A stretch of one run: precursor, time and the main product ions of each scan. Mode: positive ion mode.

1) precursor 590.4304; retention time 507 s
177.054 -- 0.16; 213.075 -- 0.12; 233.175 -- 0.11; 251.181 -- 0.22; 309.226 -- 0.30; 331.308 -- 0.12; 425.309 -- 0.15; 449.124 -- 0.13; 530.341 -- 0.29; 530.382 -- 0.13;
569.532 -- 1.00; 570.538 -- 0.90; 571.535 -- 0.28; 572.521 -- 0.11; 574.482 -- 0.13; 587.448 -- 0.13; 588.354 -- 0.16; 588.413 -- 0.15

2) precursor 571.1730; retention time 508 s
185.076 -- 0.04; 244.018 -- 0.04; 313.200 -- 0.08; 314.295 -- 0.04; 327.284 -- 0.05; 331.217 -- 0.09; 377.043 -- 0.10; 381.223 -- 0.04; 399.026 -- 0.32; 400.028 -- 0.08;
401.025 -- 0.09; 404.184 -- 0.33; 405.190 -- 0.09; 459.248 -- 0.04; 552.531 -- 0.04; 568.370 -- 0.05; 569.532 -- 0.32; 571.170 -- 1.00

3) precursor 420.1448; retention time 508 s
167.992 -- 0.22; 197.093 -- 0.10; 239.145 -- 0.18; 240.145 -- 0.07; 253.159 -- 0.59; 254.159 -- 0.12; 260.017 -- 0.30; 261.025 -- 0.12; 262.016 -- 0.16; 299.196 -- 0.10;
316.085 -- 0.44; 317.078 -- 0.07; 342.117 -- 0.08; 348.182 -- 0.07; 364.080 -- 1.00; 365.081 -- 0.17; 366.086 -- 0.16; 420.147 -- 0.33

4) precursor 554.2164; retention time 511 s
223.064 -- 0.18; 225.047 -- 0.09; 227.024 -- 0.09; 239.144 -- 1.00; 240.146 -- 0.25; 266.997 -- 0.07; 267.995 -- 0.05; 285.013 -- 0.12; 286.011 -- 0.05; 299.064 -- 0.05;
303.019 -- 0.06; 316.083 -- 0.10; 355.067 -- 0.19; 356.070 -- 0.06; 387.243 -- 0.05; 498.156 -- 0.05; 499.153 -- 0.06; 554.214 -- 0.06

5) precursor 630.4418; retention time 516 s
222.006 -- 0.20; 273.162 -- 0.27; 291.215 -- 0.26; 308.141 -- 0.33; 331.208 -- 0.45; 345.181 -- 0.21; 389.251 -- 0.89; 425.320 -- 0.29; 447.294 -- 0.87; 448.307 -- 0.38;
471.293 -- 0.20; 487.342 -- 0.23; 502.331 -- 0.25; 505.329 -- 0.45; 563.374 -- 1.00; 564.403 -- 0.45; 621.408 -- 0.54; 627.436 -- 0.26

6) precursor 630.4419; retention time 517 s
233.178 -- 0.26; 273.165 -- 0.13; 308.148 -- 0.14; 313.195 -- 0.29; 331.210 -- 0.16; 389.252 -- 0.56; 430.292 -- 0.13; 447.290 -- 1.00; 448.296 -- 0.16; 502.332 -- 0.21;
505.336 -- 0.96; 506.330 -- 0.14; 507.333 -- 0.16; 563.383 -- 0.42; 564.385 -- 0.13; 619.402 -- 0.21; 621.416 -- 0.34; 622.423 -- 0.26

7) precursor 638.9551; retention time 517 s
233.184 -- 0.13; 255.150 -- 0.19; 291.214 -- 0.22; 313.205 -- 0.28; 367.266 -- 0.15; 389.245 -- 0.57; 447.295 -- 1.00; 469.201 -- 0.16; 503.318 -- 0.14; 505.335 -- 0.72;
507.357 -- 0.14; 563.373 -- 0.63; 564.369 -- 0.17; 621.419 -- 0.56; 622.410 -- 0.14; 636.360 -- 0.14; 637.380 -- 0.15; 637.421 -- 0.17

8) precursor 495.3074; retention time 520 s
177.107 -- 0.02; 242.158 -- 0.01; 245.069 -- 0.01; 252.116 -- 0.01; 285.155 -- 0.01; 342.161 -- 0.01; 355.224 -- 0.26; 356.226 -- 0.05; 357.226 -- 0.01; 364.195 -- 0.01;
373.228 -- 0.01; 394.314 -- 0.01; 405.242 -- 0.01; 460.368 -- 0.01; 463.286 -- 0.02; 464.306 -- 0.01; 479.315 -- 0.01; 495.307 -- 1.00

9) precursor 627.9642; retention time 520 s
308.150 -- 0.21; 313.196 -- 0.21; 331.210 -- 0.21; 367.271 -- 0.15; 371.246 -- 0.22; 389.252 -- 0.88; 416.247 -- 0.15; 425.311 -- 0.24; 447.292 -- 1.00; 448.297 -- 0.26;
487.321 -- 0.15; 503.311 -- 0.19; 505.341 -- 0.57; 506.338 -- 0.28; 563.374 -- 0.77; 603.429 -- 0.15; 619.414 -- 0.14; 621.420 -- 0.39

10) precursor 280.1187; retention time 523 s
167.994 -- 1.00; 168.133 -- 0.10; 168.998 -- 0.13; 169.030 -- 0.12; 169.984 -- 0.15; 177.051 -- 0.09; 200.197 -- 0.10; 207.097 -- 0.13; 221.123 -- 0.05; 222.100 -- 0.09;
224.124 -- 0.07; 234.082 -- 0.09; 265.257 -- 0.12

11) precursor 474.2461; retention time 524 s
173.135 -- 0.10; 191.143 -- 0.79; 192.147 -- 0.20; 196.101 -- 0.03; 219.210 -- 0.05; 225.125 -- 0.04; 226.127 -- 0.03; 228.048 -- 0.03; 268.080 -- 0.12; 284.109 -- 0.05;
308.017 -- 0.03; 309.223 -- 0.04; 315.231 -- 0.09; 324.142 -- 0.05; 418.183 -- 1.00; 419.188 -- 0.29; 420.182 -- 0.05; 474.247 -- 0.81

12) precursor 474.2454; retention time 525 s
191.143 -- 0.70; 192.147 -- 0.10; 206.055 -- 0.06; 211.110 -- 0.08; 219.208 -- 0.08; 227.140 -- 0.08; 268.078 -- 0.16; 309.211 -- 0.06; 315.232 -- 0.16; 316.233 -- 0.12;
324.136 -- 0.15; 325.138 -- 0.09; 370.136 -- 0.06; 385.204 -- 0.06; 418.183 -- 1.00; 419.184 -- 0.28; 453.331 -- 0.06; 474.246 -- 0.93

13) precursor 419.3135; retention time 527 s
167.995 -- 0.15; 184.070 -- 0.15; 195.107 -- 0.09; 211.020 -- 0.15; 225.160 -- 0.11; 235.120 -- 0.14; 246.193 -- 0.09; 255.190 -- 0.11; 299.205 -- 0.10; 308.257 -- 0.10;
319.158 -- 0.08; 337.173 -- 0.12; 339.157 -- 0.14; 353.334 -- 0.11; 362.234 -- 0.10; 397.026 -- 0.09; 404.385 -- 0.09; 419.309 -- 1.00

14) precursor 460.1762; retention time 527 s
192.093 -- 0.03; 204.091 -- 0.05; 209.132 -- 0.30; 210.136 -- 0.05; 222.102 -- 0.13; 223.114 -- 0.07; 237.128 -- 1.00; 238.129 -- 0.22; 279.172 -- 0.05; 293.189 -- 0.17;
300.050 -- 0.03; 356.111 -- 0.26; 357.123 -- 0.10; 358.110 -- 0.04; 382.125 -- 0.04; 404.109 -- 0.08; 405.116 -- 0.04; 460.174 -- 0.11

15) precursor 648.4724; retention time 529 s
175.128 -- 0.06; 184.087 -- 0.06; 243.250 -- 0.08; 255.198 -- 0.07; 309.223 -- 0.07; 324.326 -- 1.00; 325.329 -- 0.34; 327.139 -- 0.06; 349.267 -- 0.08; 351.063 -- 0.05;
367.255 -- 0.05; 416.223 -- 0.05; 462.287 -- 0.06; 473.292 -- 0.05; 575.497 -- 0.06; 646.250 -- 0.07; 646.422 -- 0.22; 646.701 -- 0.05

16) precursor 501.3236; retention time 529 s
197.083 -- 0.04; 239.182 -- 0.03; 247.077 -- 0.04; 251.048 -- 0.06; 252.155 -- 0.03; 280.116 -- 0.03; 283.161 -- 0.05; 303.144 -- 0.06; 339.229 -- 0.53; 340.231 -- 0.17;
340.282 -- 0.04; 358.261 -- 0.04; 421.241 -- 0.03; 438.222 -- 0.03; 481.202 -- 0.04; 498.315 -- 0.11; 499.330 -- 0.03; 501.318 -- 1.00

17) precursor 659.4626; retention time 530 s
233.176 -- 0.38; 239.142 -- 0.57; 313.198 -- 0.34; 331.209 -- 0.25; 371.240 -- 0.26; 389.250 -- 0.49; 390.253 -- 0.30; 425.307 -- 0.21; 429.278 -- 0.20; 447.298 -- 0.82;
448.291 -- 0.20; 483.353 -- 0.15; 505.336 -- 0.69; 506.337 -- 0.25; 563.380 -- 0.57; 619.395 -- 0.19; 621.415 -- 0.35; 657.386 -- 1.00

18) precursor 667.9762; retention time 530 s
233.167 -- 0.23; 255.158 -- 0.15; 291.228 -- 0.21; 331.221 -- 0.16; 346.308 -- 0.20; 371.239 -- 0.20; 389.251 -- 0.61; 425.311 -- 0.19; 447.292 -- 1.00; 448.296 -- 0.48;
505.339 -- 0.43; 506.343 -- 0.22; 563.380 -- 0.45; 619.417 -- 0.17; 621.418 -- 0.17; 622.417 -- 0.20; 665.414 -- 0.32; 666.450 -- 0.20

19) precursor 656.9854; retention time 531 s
233.177 -- 0.15; 291.219 -- 0.28; 313.200 -- 0.27; 331.211 -- 0.50; 336.177 -- 0.15; 371.241 -- 0.17; 389.250 -- 0.55; 447.291 -- 1.00; 448.295 -- 0.15; 503.316 -- 0.13;
505.333 -- 0.70; 506.367 -- 0.14; 563.375 -- 0.49; 564.379 -- 0.13; 603.403 -- 0.13; 621.418 -- 0.41; 622.422 -- 0.15; 637.315 -- 0.15

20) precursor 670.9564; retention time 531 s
216.165 -- 0.03; 389.253 -- 0.10; 390.254 -- 0.03; 391.263 -- 0.02; 447.294 -- 0.08; 448.300 -- 0.05; 502.279 -- 0.02; 503.320 -- 0.02; 505.334 -- 0.11; 563.372 -- 0.08;
564.380 -- 0.04; 575.497 -- 0.10; 576.519 -- 0.04; 619.404 -- 0.03; 621.419 -- 0.10; 622.425 -- 0.03; 623.426 -- 0.02; 670.956 -- 1.00

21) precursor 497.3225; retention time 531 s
177.165 -- 0.04; 189.158 -- 0.03; 190.168 -- 0.06; 216.137 -- 0.05; 224.124 -- 0.03; 235.168 -- 0.03; 258.124 -- 0.03; 259.244 -- 0.06; 274.072 -- 0.03; 319.249 -- 0.04;
357.240 -- 0.32; 358.250 -- 0.06; 383.266 -- 0.03; 396.379 -- 0.04; 453.333 -- 0.03; 465.299 -- 0.03; 495.316 -- 0.03; 497.324 -- 1.00

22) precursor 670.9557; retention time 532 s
233.176 -- 0.02; 313.200 -- 0.04; 313.278 -- 0.03; 324.233 -- 0.03; 331.210 -- 0.04; 332.208 -- 0.04; 371.245 -- 0.07; 389.253 -- 0.08; 447.292 -- 0.18; 448.297 -- 0.03;
505.334 -- 0.08; 506.339 -- 0.05; 561.365 -- 0.06; 563.377 -- 0.05; 564.381 -- 0.03; 575.507 -- 0.09; 621.419 -- 0.07; 670.954 -- 1.00

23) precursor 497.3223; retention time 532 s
177.165 -- 0.05; 189.163 -- 0.11; 259.240 -- 0.18; 278.271 -- 0.05; 295.203 -- 0.07; 297.094 -- 0.05; 324.271 -- 0.05; 331.273 -- 0.06; 332.257 -- 0.05; 356.174 -- 0.05;
357.243 -- 0.13; 358.250 -- 0.05; 371.126 -- 0.05; 406.279 -- 0.06; 477.347 -- 0.05; 495.316 -- 0.06; 495.399 -- 0.05; 497.323 -- 1.00

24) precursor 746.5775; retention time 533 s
184.073 -- 0.35; 247.245 -- 0.23; 259.242 -- 0.52; 272.258 -- 0.40; 276.269 -- 0.41; 277.251 -- 0.21; 282.277 -- 0.38; 294.278 -- 0.88; 306.274 -- 0.17; 530.492 -- 0.37;
548.508 -- 0.22; 549.498 -- 0.18; 566.515 -- 0.30; 567.524 -- 0.16; 602.513 -- 0.27; 603.531 -- 1.00; 604.543 -- 0.47; 605.543 -- 0.61

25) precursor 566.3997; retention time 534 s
191.144 -- 0.88; 192.142 -- 0.21; 217.158 -- 0.17; 220.094 -- 0.16; 237.106 -- 0.18; 239.144 -- 1.00; 262.099 -- 0.17; 266.160 -- 0.23; 295.208 -- 0.22; 299.153 -- 0.19;
337.216 -- 0.18; 367.218 -- 0.17; 392.245 -- 0.21; 399.268 -- 0.72; 400.268 -- 0.20; 421.211 -- 0.20; 465.331 -- 0.26; 499.866 -- 0.18

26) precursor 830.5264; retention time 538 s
184.076 -- 0.15; 185.075 -- 0.08; 211.131 -- 0.09; 229.141 -- 0.08; 357.871 -- 0.08; 413.224 -- 0.07; 452.807 -- 0.08; 457.289 -- 0.08; 575.501 -- 0.48; 576.530 -- 0.08;
641.352 -- 0.63; 642.359 -- 0.20; 643.348 -- 0.07; 659.363 -- 0.26; 660.358 -- 0.08; 813.498 -- 1.00; 814.498 -- 0.29; 815.490 -- 0.11

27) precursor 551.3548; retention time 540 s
185.078 -- 0.49; 185.109 -- 0.14; 255.126 -- 0.09; 296.210 -- 0.17; 317.209 -- 0.11; 349.154 -- 0.11; 377.190 -- 0.10; 379.209 -- 0.41; 437.218 -- 0.24; 438.213 -- 0.09;
439.232 -- 0.21; 450.380 -- 0.10; 491.326 -- 0.51; 492.335 -- 0.26; 493.336 -- 0.13; 533.365 -- 0.17; 549.344 -- 0.25; 551.350 -- 1.00

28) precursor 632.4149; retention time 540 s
209.082 -- 0.09; 209.208 -- 0.09; 211.099 -- 0.46; 212.099 -- 0.08; 285.095 -- 0.09; 290.135 -- 0.10; 293.171 -- 0.33; 308.148 -- 0.11; 460.265 -- 0.12; 474.475 -- 0.13;
493.482 -- 0.09; 516.330 -- 0.11; 520.299 -- 0.09; 572.390 -- 0.34; 573.388 -- 0.09; 630.400 -- 0.09; 630.455 -- 0.11; 632.411 -- 1.00

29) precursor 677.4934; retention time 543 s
231.171 -- 0.38; 233.168 -- 0.55; 291.209 -- 0.41; 309.230 -- 0.36; 311.147 -- 0.32; 338.343 -- 1.00; 339.338 -- 0.82; 362.347 -- 0.36; 367.271 -- 0.38; 406.184 -- 0.32;
425.315 -- 0.46; 483.355 -- 0.31; 549.300 -- 0.44; 576.505 -- 0.50; 577.514 -- 0.36; 617.411 -- 0.62; 674.460 -- 0.84; 675.435 -- 0.67

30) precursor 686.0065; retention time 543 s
233.174 -- 0.61; 239.148 -- 0.22; 251.189 -- 0.29; 389.251 -- 0.77; 395.231 -- 0.35; 396.234 -- 0.21; 425.310 -- 0.31; 447.294 -- 0.88; 505.332 -- 1.00; 533.344 -- 0.69;
545.372 -- 0.27; 563.375 -- 0.42; 619.433 -- 0.22; 621.419 -- 0.93; 622.419 -- 0.29; 679.455 -- 0.65; 683.459 -- 0.35; 684.437 -- 0.32

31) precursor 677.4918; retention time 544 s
219.144 -- 0.14; 229.142 -- 0.13; 233.173 -- 0.41; 252.201 -- 0.14; 294.142 -- 0.12; 309.214 -- 0.16; 338.342 -- 0.24; 349.263 -- 0.12; 350.232 -- 0.12; 367.272 -- 0.29;
378.219 -- 0.12; 548.397 -- 0.13; 549.389 -- 0.13; 562.323 -- 0.19; 674.452 -- 1.00; 675.379 -- 0.17; 675.421 -- 0.24; 675.462 -- 0.46

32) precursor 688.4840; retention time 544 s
233.173 -- 0.37; 313.197 -- 0.31; 331.212 -- 0.45; 389.251 -- 0.39; 390.259 -- 0.35; 397.222 -- 0.58; 425.312 -- 0.32; 447.291 -- 1.00; 483.369 -- 0.52; 505.338 -- 0.61;
506.341 -- 0.33; 563.379 -- 0.79; 575.504 -- 0.35; 619.412 -- 0.49; 621.427 -- 0.39; 653.458 -- 0.26; 674.511 -- 0.22; 679.467 -- 0.36

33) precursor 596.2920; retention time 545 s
189.087 -- 0.03; 217.194 -- 0.03; 219.173 -- 0.04; 224.894 -- 0.03; 227.148 -- 0.03; 234.122 -- 0.03; 251.145 -- 0.04; 263.219 -- 0.03; 265.155 -- 0.04; 291.204 -- 0.04;
325.129 -- 0.03; 377.299 -- 0.03; 429.216 -- 0.05; 441.269 -- 0.03; 497.272 -- 0.10; 593.406 -- 0.08; 594.264 -- 0.05; 596.292 -- 1.00

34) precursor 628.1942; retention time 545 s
223.063 -- 0.35; 225.042 -- 0.61; 266.136 -- 0.23; 267.001 -- 0.30; 281.051 -- 0.22; 285.010 -- 0.53; 286.010 -- 0.17; 299.061 -- 0.78; 300.063 -- 0.20; 301.063 -- 0.14;
341.014 -- 0.13; 355.070 -- 1.00; 356.069 -- 0.31; 357.059 -- 0.21; 359.029 -- 0.30; 360.026 -- 0.25; 373.082 -- 0.19; 463.302 -- 0.16

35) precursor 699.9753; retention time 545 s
184.074 -- 0.05; 233.174 -- 0.05; 313.202 -- 0.04; 339.347 -- 0.07; 360.324 -- 0.78; 361.328 -- 0.16; 389.256 -- 0.11; 390.250 -- 0.04; 447.290 -- 0.18; 448.306 -- 0.05;
505.334 -- 0.10; 506.336 -- 0.05; 561.485 -- 0.09; 563.373 -- 0.09; 600.494 -- 0.03; 621.415 -- 0.11; 679.455 -- 0.04; 699.975 -- 1.00

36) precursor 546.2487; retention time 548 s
175.111 -- 0.05; 191.137 -- 0.03; 222.112 -- 0.03; 231.175 -- 1.00; 232.179 -- 0.16; 293.170 -- 0.10; 323.200 -- 0.03; 379.259 -- 0.03; 391.278 -- 0.02; 396.142 -- 0.04;
490.187 -- 0.14; 491.187 -- 0.05; 492.188 -- 0.04; 533.337 -- 0.02; 546.249 -- 0.29

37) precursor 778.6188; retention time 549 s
184.073 -- 1.00; 185.072 -- 0.03; 277.161 -- 0.15; 278.165 -- 0.02; 295.172 -- 0.79; 296.176 -- 0.10; 297.170 -- 0.05; 338.343 -- 0.22; 339.345 -- 0.07

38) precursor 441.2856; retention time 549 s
165.036 -- 0.04; 167.053 -- 0.02; 179.055 -- 0.22; 180.062 -- 0.02; 183.047 -- 0.04; 229.157 -- 0.02; 277.162 -- 1.00; 278.164 -- 0.14; 279.165 -- 0.03; 295.172 -- 0.90;
296.174 -- 0.15; 297.175 -- 0.06

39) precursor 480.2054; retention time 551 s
197.094 -- 0.36; 199.966 -- 0.36; 204.108 -- 0.18; 205.157 -- 0.16; 211.111 -- 0.18; 225.129 -- 0.33; 240.141 -- 0.18; 244.236 -- 0.16; 264.169 -- 0.24; 273.218 -- 0.20;
285.235 -- 0.17; 295.212 -- 1.00; 296.208 -- 0.70; 298.209 -- 0.21; 313.218 -- 0.32; 320.174 -- 0.16; 364.079 -- 0.27; 422.136 -- 0.16

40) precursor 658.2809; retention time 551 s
239.138 -- 0.09; 279.177 -- 0.06; 281.153 -- 0.14; 282.158 -- 0.07; 295.206 -- 1.00; 296.205 -- 0.23; 300.049 -- 0.12; 354.246 -- 0.06; 387.232 -- 0.09; 404.111 -- 0.28;
405.118 -- 0.18; 413.253 -- 0.07; 491.293 -- 0.26; 554.223 -- 0.07; 577.445 -- 0.15; 599.443 -- 0.09; 600.448 -- 0.05; 658.279 -- 0.38

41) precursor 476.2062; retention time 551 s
193.130 -- 0.15; 197.101 -- 0.33; 235.143 -- 0.15; 235.180 -- 0.24; 239.141 -- 0.58; 244.874 -- 0.19; 260.022 -- 0.71; 261.024 -- 0.17; 286.049 -- 0.17; 316.086 -- 0.26;
317.079 -- 0.24; 360.104 -- 0.16; 364.074 -- 0.26; 365.193 -- 0.35; 372.143 -- 0.17; 420.146 -- 0.55; 421.145 -- 0.46; 476.209 -- 1.00

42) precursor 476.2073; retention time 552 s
211.116 -- 0.16; 239.142 -- 0.51; 243.207 -- 0.19; 257.220 -- 0.15; 259.153 -- 0.13; 260.020 -- 0.51; 277.203 -- 0.22; 295.233 -- 0.14; 313.208 -- 0.16; 316.082 -- 0.27;
317.082 -- 0.34; 334.087 -- 0.14; 364.089 -- 0.29; 365.086 -- 0.15; 365.366 -- 0.14; 372.146 -- 0.15; 420.145 -- 0.56; 476.210 -- 1.00

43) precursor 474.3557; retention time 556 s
167.992 -- 0.03; 200.038 -- 0.04; 213.030 -- 0.03; 235.000 -- 0.03; 250.105 -- 0.05; 252.108 -- 0.03; 264.165 -- 0.03; 288.242 -- 0.03; 301.179 -- 0.05; 307.261 -- 0.03;
334.191 -- 0.04; 337.193 -- 0.03; 362.229 -- 0.63; 363.234 -- 0.28; 364.355 -- 0.05; 407.308 -- 0.03; 471.332 -- 0.04; 474.351 -- 1.00

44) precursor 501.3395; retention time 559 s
175.111 -- 0.46; 176.114 -- 0.10; 191.143 -- 0.85; 192.146 -- 0.22; 193.107 -- 0.09; 221.097 -- 0.14; 239.122 -- 0.06; 251.048 -- 0.40; 281.151 -- 0.11; 315.135 -- 0.09;
338.230 -- 0.07; 351.233 -- 0.19; 371.204 -- 0.56; 372.205 -- 0.16; 445.275 -- 0.20; 446.279 -- 0.08; 483.321 -- 0.10; 501.339 -- 1.00

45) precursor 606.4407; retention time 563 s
188.151 -- 0.27; 193.122 -- 0.19; 203.181 -- 0.42; 213.163 -- 0.25; 217.122 -- 1.00; 230.156 -- 0.35; 235.135 -- 0.35; 258.148 -- 0.35; 276.160 -- 0.86; 277.162 -- 0.22;
322.166 -- 0.40; 336.185 -- 0.39; 364.175 -- 0.35; 425.343 -- 0.25; 448.308 -- 0.22; 559.442 -- 0.67; 560.456 -- 0.29; 606.438 -- 0.35

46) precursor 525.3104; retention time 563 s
189.132 -- 0.12; 223.110 -- 0.11; 252.051 -- 0.10; 259.124 -- 0.11; 265.074 -- 0.12; 299.062 -- 0.13; 315.069 -- 0.10; 344.230 -- 0.10; 356.111 -- 0.90; 356.274 -- 0.13;
357.084 -- 0.13; 360.176 -- 0.11; 362.345 -- 0.12; 375.300 -- 0.11; 400.295 -- 0.10; 421.329 -- 0.11; 523.296 -- 0.18; 525.315 -- 1.00

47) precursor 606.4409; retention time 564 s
187.148 -- 0.07; 207.003 -- 0.09; 217.124 -- 0.13; 217.156 -- 0.09; 235.132 -- 0.22; 258.147 -- 0.23; 276.160 -- 0.35; 277.162 -- 0.06; 289.081 -- 0.14; 295.206 -- 1.00;
322.164 -- 0.10; 336.179 -- 0.25; 356.113 -- 0.14; 434.286 -- 0.10; 443.296 -- 0.08; 554.222 -- 0.07; 560.447 -- 0.10; 606.434 -- 0.17

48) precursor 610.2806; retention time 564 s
189.126 -- 0.04; 217.158 -- 0.07; 281.154 -- 0.05; 295.205 -- 1.00; 296.210 -- 0.21; 297.215 -- 0.02; 356.113 -- 0.11; 357.115 -- 0.02; 443.295 -- 0.06; 554.219 -- 0.03;
610.280 -- 0.15

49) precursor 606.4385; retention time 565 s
217.122 -- 0.06; 217.158 -- 0.05; 235.133 -- 0.11; 258.151 -- 0.07; 276.157 -- 0.20; 295.205 -- 1.00; 304.152 -- 0.04; 322.165 -- 0.17; 336.180 -- 0.09; 356.112 -- 0.18;
364.175 -- 0.07; 434.292 -- 0.12; 435.300 -- 0.04; 443.291 -- 0.09; 494.304 -- 0.04; 554.221 -- 0.05; 559.454 -- 0.04; 606.438 -- 0.07

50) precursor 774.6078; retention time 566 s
184.073 -- 0.87; 259.242 -- 0.37; 276.269 -- 0.75; 277.255 -- 0.39; 282.282 -- 0.52; 283.285 -- 0.18; 294.279 -- 1.00; 295.280 -- 0.16; 300.290 -- 0.76; 301.293 -- 0.20;
312.291 -- 0.16; 396.347 -- 0.16; 558.527 -- 0.22; 559.537 -- 0.19; 575.509 -- 0.36; 576.530 -- 0.59; 577.536 -- 0.27; 594.547 -- 0.41

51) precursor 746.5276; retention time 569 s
184.074 -- 0.28; 233.172 -- 0.16; 331.209 -- 0.14; 389.252 -- 0.29; 447.295 -- 0.46; 448.291 -- 0.12; 505.333 -- 0.28; 563.375 -- 0.40; 601.523 -- 0.15; 602.526 -- 0.28;
603.537 -- 0.63; 604.537 -- 0.32; 605.552 -- 1.00; 606.552 -- 0.39; 621.420 -- 0.37; 679.461 -- 0.25; 735.493 -- 0.11; 737.509 -- 0.24

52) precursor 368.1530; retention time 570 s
165.976 -- 0.04; 166.985 -- 0.06; 199.966 -- 1.00; 200.968 -- 0.14; 201.960 -- 0.11; 284.293 -- 0.03

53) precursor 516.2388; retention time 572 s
209.132 -- 0.19; 237.127 -- 1.00; 238.132 -- 0.38; 251.045 -- 0.15; 265.193 -- 0.13; 278.167 -- 0.14; 280.191 -- 0.13; 293.187 -- 0.37; 300.052 -- 0.08; 349.253 -- 0.43;
349.315 -- 0.10; 351.262 -- 0.08; 356.115 -- 0.08; 404.116 -- 0.24; 412.179 -- 0.25; 413.185 -- 0.19; 514.413 -- 0.10; 516.239 -- 0.09

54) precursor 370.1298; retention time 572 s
165.979 -- 0.05; 166.985 -- 0.07; 168.981 -- 0.03; 199.966 -- 1.00; 200.967 -- 0.09; 201.962 -- 0.15; 313.060 -- 0.02; 314.065 -- 0.13; 370.129 -- 0.06

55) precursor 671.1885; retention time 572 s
191.144 -- 0.04; 314.066 -- 0.03; 330.097 -- 0.08; 356.115 -- 0.04; 448.142 -- 0.04; 504.202 -- 1.00; 505.205 -- 0.32; 506.202 -- 0.12; 507.204 -- 0.03

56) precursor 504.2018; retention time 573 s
173.128 -- 0.05; 179.107 -- 0.04; 191.154 -- 0.11; 225.092 -- 0.07; 251.047 -- 1.00; 252.051 -- 0.09; 265.124 -- 0.05; 296.247 -- 0.05; 309.221 -- 0.04; 314.067 -- 0.05;
330.090 -- 0.09; 330.122 -- 0.04; 337.220 -- 0.05; 377.192 -- 0.08; 378.183 -- 0.04; 406.256 -- 0.04; 448.147 -- 0.04; 504.201 -- 0.17

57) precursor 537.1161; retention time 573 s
207.982 -- 0.03; 221.099 -- 0.03; 251.048 -- 0.03; 282.283 -- 0.04; 285.009 -- 0.03; 286.075 -- 0.04; 291.138 -- 0.03; 314.066 -- 0.27; 315.084 -- 0.06; 316.058 -- 0.04;
317.085 -- 0.03; 330.092 -- 0.03; 355.293 -- 0.04; 370.130 -- 1.00; 371.132 -- 0.45; 372.125 -- 0.12; 520.274 -- 0.04; 525.366 -- 0.03

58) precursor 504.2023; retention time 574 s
168.002 -- 0.05; 191.149 -- 0.05; 197.106 -- 0.06; 251.046 -- 1.00; 252.047 -- 0.09; 253.056 -- 0.06; 257.149 -- 0.06; 274.031 -- 0.07; 298.029 -- 0.05; 314.077 -- 0.06;
326.132 -- 0.05; 334.156 -- 0.13; 337.216 -- 0.05; 377.193 -- 0.13; 385.121 -- 0.05; 390.214 -- 0.26; 391.224 -- 0.12; 504.201 -- 0.07

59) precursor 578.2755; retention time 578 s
193.085 -- 0.06; 207.138 -- 1.00; 208.141 -- 0.19; 243.100 -- 0.06; 251.042 -- 0.09; 265.161 -- 0.06; 299.163 -- 0.25; 307.203 -- 0.06; 316.089 -- 0.10; 317.085 -- 0.07;
355.230 -- 0.07; 356.111 -- 0.78; 357.117 -- 0.26; 358.110 -- 0.14; 466.154 -- 0.24; 522.211 -- 0.92; 523.209 -- 0.37; 524.209 -- 0.16

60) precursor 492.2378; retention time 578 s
170.027 -- 0.10; 174.035 -- 0.11; 185.134 -- 0.11; 191.147 -- 0.10; 193.107 -- 0.11; 203.075 -- 0.11; 211.111 -- 0.16; 212.057 -- 0.15; 216.063 -- 0.11; 251.049 -- 0.13;
263.071 -- 0.11; 318.085 -- 0.15; 323.259 -- 0.11; 346.124 -- 1.00; 347.125 -- 0.25; 352.302 -- 0.15; 357.224 -- 0.47; 358.229 -- 0.15

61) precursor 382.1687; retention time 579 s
165.981 -- 0.05; 166.986 -- 0.17; 167.990 -- 0.05; 168.980 -- 0.04; 199.966 -- 1.00; 200.013 -- 0.06; 200.971 -- 0.17; 201.961 -- 0.31; 218.159 -- 0.06; 248.130 -- 0.05;
261.252 -- 0.04; 284.310 -- 0.07; 291.201 -- 0.06; 298.300 -- 0.06; 318.213 -- 0.04; 362.286 -- 0.05; 380.290 -- 0.14; 380.390 -- 0.05

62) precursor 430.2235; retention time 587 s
167.996 -- 0.38; 169.990 -- 0.11; 193.002 -- 0.06; 218.146 -- 0.07; 259.241 -- 0.09; 265.158 -- 0.05; 277.206 -- 0.07; 306.103 -- 0.08; 319.129 -- 0.07; 343.198 -- 0.05;
360.138 -- 0.05; 373.033 -- 0.06; 397.333 -- 0.05; 412.212 -- 0.07; 413.219 -- 0.06; 428.346 -- 0.05; 428.384 -- 0.06; 430.224 -- 1.00

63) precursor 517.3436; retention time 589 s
167.997 -- 0.02; 217.117 -- 0.03; 251.046 -- 0.68; 252.053 -- 0.07; 255.154 -- 0.03; 269.061 -- 0.03; 293.198 -- 0.02; 307.110 -- 0.86; 308.110 -- 0.17; 309.113 -- 0.06;
363.174 -- 1.00; 364.171 -- 0.15; 365.181 -- 0.04; 377.190 -- 0.05; 407.233 -- 0.02; 419.238 -- 0.07; 475.299 -- 0.03; 515.430 -- 0.02

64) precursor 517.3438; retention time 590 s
181.051 -- 0.04; 199.063 -- 0.02; 233.032 -- 0.02; 251.047 -- 0.36; 252.059 -- 0.04; 271.188 -- 0.02; 307.109 -- 0.73; 308.115 -- 0.14; 325.111 -- 0.04; 363.172 -- 1.00;
364.173 -- 0.23; 365.180 -- 0.03; 377.178 -- 0.05; 391.195 -- 0.02; 404.200 -- 0.03; 407.242 -- 0.05; 419.232 -- 0.07

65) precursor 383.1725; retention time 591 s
166.982 -- 0.03; 199.966 -- 1.00; 200.968 -- 0.14; 201.962 -- 0.16; 298.310 -- 0.82; 299.313 -- 0.33; 380.391 -- 0.10; 381.394 -- 0.05

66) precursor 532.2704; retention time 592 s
197.096 -- 0.19; 209.163 -- 0.11; 222.008 -- 0.06; 239.141 -- 0.60; 240.148 -- 0.05; 251.051 -- 0.11; 260.019 -- 0.06; 283.258 -- 0.08; 307.113 -- 0.07; 316.078 -- 0.27;
317.084 -- 0.11; 332.218 -- 0.06; 363.181 -- 0.07; 420.157 -- 0.06; 476.208 -- 0.45; 477.212 -- 0.14; 478.209 -- 0.09; 532.272 -- 1.00

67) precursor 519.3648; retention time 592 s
251.050 -- 0.39; 253.180 -- 0.11; 268.194 -- 0.09; 281.144 -- 0.14; 295.116 -- 0.09; 300.059 -- 0.13; 307.107 -- 0.21; 308.113 -- 0.10; 344.010 -- 0.10; 363.167 -- 0.13;
363.192 -- 0.10; 405.285 -- 0.10; 407.238 -- 0.18; 464.280 -- 0.10; 479.347 -- 0.09; 503.339 -- 0.18; 517.399 -- 0.09; 519.364 -- 1.00

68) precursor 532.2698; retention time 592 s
197.100 -- 0.25; 210.177 -- 0.10; 225.143 -- 0.11; 239.146 -- 0.30; 240.149 -- 0.12; 248.214 -- 0.10; 251.046 -- 0.30; 295.207 -- 0.16; 316.084 -- 0.66; 317.079 -- 0.17;
330.244 -- 0.13; 394.250 -- 0.11; 476.203 -- 0.36; 477.211 -- 0.17; 529.305 -- 0.12; 530.281 -- 0.11; 530.480 -- 0.18; 532.265 -- 1.00

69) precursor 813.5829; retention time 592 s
184.072 -- 0.70; 186.120 -- 0.60; 195.137 -- 0.47; 291.216 -- 0.63; 309.225 -- 0.49; 380.171 -- 0.64; 389.255 -- 0.64; 447.294 -- 0.98; 483.349 -- 0.44; 505.347 -- 0.50;
563.373 -- 0.67; 599.506 -- 0.61; 621.418 -- 1.00; 679.462 -- 0.81; 737.515 -- 0.48; 811.527 -- 0.53; 811.557 -- 0.46; 813.580 -- 0.51

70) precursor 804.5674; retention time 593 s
184.071 -- 0.28; 233.174 -- 0.33; 389.252 -- 0.36; 425.300 -- 0.43; 447.297 -- 0.53; 448.297 -- 0.30; 487.324 -- 0.28; 505.346 -- 0.36; 601.497 -- 0.31; 619.478 -- 0.34;
621.429 -- 0.46; 679.458 -- 0.31; 680.459 -- 0.30; 744.450 -- 0.36; 745.480 -- 0.48; 801.565 -- 0.45; 802.545 -- 1.00; 804.563 -- 0.53

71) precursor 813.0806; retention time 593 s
175.129 -- 0.57; 184.072 -- 0.93; 215.143 -- 0.56; 233.173 -- 0.83; 291.213 -- 0.73; 313.195 -- 0.67; 331.208 -- 0.46; 362.161 -- 0.79; 505.333 -- 0.61; 506.343 -- 0.43;
599.510 -- 0.87; 600.504 -- 0.60; 621.423 -- 0.71; 679.469 -- 1.00; 680.462 -- 0.52; 737.495 -- 0.62; 795.542 -- 0.47; 809.559 -- 0.53

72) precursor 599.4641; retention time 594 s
177.100 -- 0.42; 177.155 -- 0.46; 191.141 -- 0.26; 193.119 -- 1.00; 221.114 -- 0.35; 223.168 -- 0.34; 250.218 -- 0.27; 302.183 -- 0.47; 314.269 -- 0.32; 336.164 -- 0.28;
337.224 -- 0.57; 355.120 -- 0.53; 360.179 -- 0.27; 362.339 -- 0.31; 404.225 -- 0.67; 473.203 -- 0.37; 488.293 -- 0.29; 597.451 -- 0.68

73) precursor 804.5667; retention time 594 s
233.184 -- 0.19; 311.115 -- 0.15; 362.194 -- 0.12; 371.244 -- 0.15; 505.331 -- 0.24; 575.504 -- 0.16; 619.466 -- 0.29; 620.483 -- 0.10; 621.413 -- 0.12; 621.495 -- 0.22;
624.562 -- 0.11; 680.479 -- 0.14; 743.460 -- 0.58; 744.455 -- 0.23; 745.472 -- 0.21; 795.546 -- 0.15; 801.566 -- 0.14; 802.533 -- 1.00

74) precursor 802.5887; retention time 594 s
233.175 -- 0.51; 367.171 -- 0.47; 389.247 -- 0.53; 409.300 -- 0.23; 447.290 -- 0.23; 503.311 -- 0.26; 524.310 -- 0.34; 563.380 -- 0.30; 564.380 -- 0.39; 590.402 -- 0.26;
599.498 -- 0.62; 617.466 -- 0.22; 619.471 -- 0.89; 620.489 -- 0.38; 621.420 -- 0.26; 743.462 -- 1.00; 744.464 -- 0.91; 745.485 -- 0.59

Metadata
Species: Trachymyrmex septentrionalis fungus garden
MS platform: maXis
Sample: extract: dichloromethane/methanol; material: fungus garden; method: C18 reversed phase, ESI, maXis Q-TOF
Data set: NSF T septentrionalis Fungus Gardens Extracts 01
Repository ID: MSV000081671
